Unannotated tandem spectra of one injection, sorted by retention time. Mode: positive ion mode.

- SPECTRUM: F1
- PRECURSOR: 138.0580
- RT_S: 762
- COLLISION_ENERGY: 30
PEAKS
(50.948,15)
(96.996,38)
(120.048,100)
(121.101,31)
(138.055,34)
//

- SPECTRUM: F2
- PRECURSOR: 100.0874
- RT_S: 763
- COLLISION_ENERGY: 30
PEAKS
(56.050,11)
(57.045,4)
(83.061,100)
(100.087,49)
//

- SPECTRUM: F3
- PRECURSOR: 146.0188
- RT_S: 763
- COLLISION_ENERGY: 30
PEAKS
(60.081,45)
(87.045,100)
(95.880,20)
//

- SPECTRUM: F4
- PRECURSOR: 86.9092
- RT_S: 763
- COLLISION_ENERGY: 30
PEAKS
(70.066,1)
(86.909,100)
//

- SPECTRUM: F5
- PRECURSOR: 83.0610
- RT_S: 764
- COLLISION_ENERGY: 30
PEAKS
(54.035,1)
(55.030,2)
(55.055,1)
(56.050,5)
(83.061,100)
//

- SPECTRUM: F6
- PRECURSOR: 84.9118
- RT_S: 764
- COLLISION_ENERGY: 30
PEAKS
(84.912,100)
(85.077,1)
//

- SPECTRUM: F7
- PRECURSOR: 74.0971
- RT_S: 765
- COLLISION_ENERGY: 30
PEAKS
(56.050,20)
(57.034,10)
(57.045,1)
(59.074,1)
(70.066,1)
(74.097,100)
//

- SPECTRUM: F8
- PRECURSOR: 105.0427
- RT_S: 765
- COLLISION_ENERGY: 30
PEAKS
(57.960,17)
(60.082,100)
(61.085,92)
//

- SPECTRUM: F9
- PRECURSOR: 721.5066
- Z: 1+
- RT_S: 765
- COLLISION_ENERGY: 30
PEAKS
(59.061,100)
//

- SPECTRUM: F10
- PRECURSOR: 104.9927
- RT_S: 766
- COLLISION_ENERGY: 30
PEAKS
(60.081,93)
(61.085,100)
(82.087,31)
//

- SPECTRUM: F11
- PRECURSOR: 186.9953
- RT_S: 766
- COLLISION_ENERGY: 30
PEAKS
(104.993,100)
//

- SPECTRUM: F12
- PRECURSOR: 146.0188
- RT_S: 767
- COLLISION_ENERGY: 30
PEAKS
(60.082,28)
(80.900,17)
(87.045,100)
(108.113,16)
//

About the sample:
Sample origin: Mus musculus
MS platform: Thermo Q Exactive HF-X Orbitrap
Extract: acetonitrile/methanol/water 4/4/2
Material: Liver
Method: HILIC positive mode
Treatment: fasting 18 h
Genotype: hepatic Pptc7 knockout
Title: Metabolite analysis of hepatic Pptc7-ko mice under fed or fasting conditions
